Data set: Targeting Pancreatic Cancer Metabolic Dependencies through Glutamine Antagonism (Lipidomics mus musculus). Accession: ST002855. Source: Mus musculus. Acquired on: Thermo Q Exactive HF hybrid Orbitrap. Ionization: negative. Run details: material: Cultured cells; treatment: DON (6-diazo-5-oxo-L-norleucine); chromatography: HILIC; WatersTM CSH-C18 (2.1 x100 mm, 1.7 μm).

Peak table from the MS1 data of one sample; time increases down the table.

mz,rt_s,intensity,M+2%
412.2164,694,9.3e3,-
931.5278,694,9.1e3,-
408.9818,694,8.6e3,-
360.1873,694,8.6e3,-
896.5877,694,7.7e3,-
825.4788,694,7.3e3,-
614.3916,694,7.2e3,-
410.1617,694,7.0e3,-
646.4822,694,6.9e3,-
440.9375,694,6.9e3,-
922.5358,694,6.4e3,-
533.4062,694,6.3e3,-
708.5278,694,6.2e3,-
469.0291,694,6.2e3,-
914.5361,696,3.5e4,16
672.4158,696,1.8e4,-
849.5240,696,1.7e4,-
381.0091,696,1.5e4,-
364.9511,696,1.5e4,-
996.5396,696,1.4e4,-
430.9690,696,1.2e4,-
432.9386,696,1.0e4,-
421.3302,696,1.0e4,-
982.5277,696,8.7e3,-
358.9343,696,8.2e3,-
1064.5300,696,6.6e3,-
362.9818,696,6.5e3,-
818.5170,697,6.5e3,-
681.4871,698,8.7e3,-
890.5933,699,3.8e4,20
1037.5575,699,6.4e3,-
797.5346,699,6.2e3,-
416.9535,699,6.1e3,-
955.5536,701,1.4e4,-
696.4982,702,3.1e4,12
775.5413,702,1.2e4,-
750.5088,702,7.9e3,-
888.5698,703,2.9e4,-
840.5771,703,2.8e4,14
845.5561,703,2.7e4,-
895.5717,703,8.4e3,-
969.5697,703,6.0e3,-
707.5028,705,7.5e3,-
494.9696,705,6.5e3,-
782.6391,706,2.1e4,9
878.6575,706,1.3e4,-
864.6419,706,1.2e4,16
795.6479,706,7.8e3,-
799.6294,706,7.3e3,-
803.5645,706,7.0e3,-
772.6099,707,7.7e3,31
946.6455,707,6.5e3,-
786.5300,710,4.9e4,13
734.5352,711,1.2e4,-
736.5506,713,3.9e4,12
897.5872,713,1.4e4,-
816.5385,713,7.9e3,-
830.5539,713,6.0e3,-
787.5979,714,2.8e4,16
810.5655,714,1.3e4,-
672.4980,714,8.6e3,-
906.5840,714,7.6e3,-
812.5453,715,7.9e3,-
892.5697,715,6.1e3,-
994.5230,715,6.0e3,-
659.5135,717,2.0e4,-
957.5432,717,1.3e4,-
899.5664,717,9.3e3,-
1025.5285,717,8.9e3,-
953.5742,717,7.0e3,-
1039.5445,717,6.8e3,-
986.7797,717,6.5e3,-
616.5423,717,6.3e3,-
1014.4955,717,6.2e3,-
828.5065,718,4.7e4,12
954.5665,718,4.6e4,14
875.5386,718,3.6e4,14
1022.5543,718,2.7e4,16
553.8746,718,2.2e4,-
930.5221,718,2.0e4,25
851.4934,718,1.9e4,22
948.5496,718,1.5e4,-
943.5259,718,1.5e4,-
790.9608,718,1.3e4,-
932.4925,718,1.3e4,-
828.5770,718,1.2e4,-
539.8590,718,1.1e4,-
789.5597,718,1.0e4,-
1104.5570,718,9.7e3,-
934.5338,718,9.5e3,-
727.4534,718,9.2e3,-
874.5431,718,9.1e3,-
998.5100,718,9.0e3,-
1016.5370,718,8.7e3,-
935.4671,718,8.4e3,-
913.4851,718,8.3e3,-
1030.5525,718,8.2e3,-
886.4654,718,8.0e3,47
1522.1056,718,8.0e3,-
888.5376,718,7.5e3,-
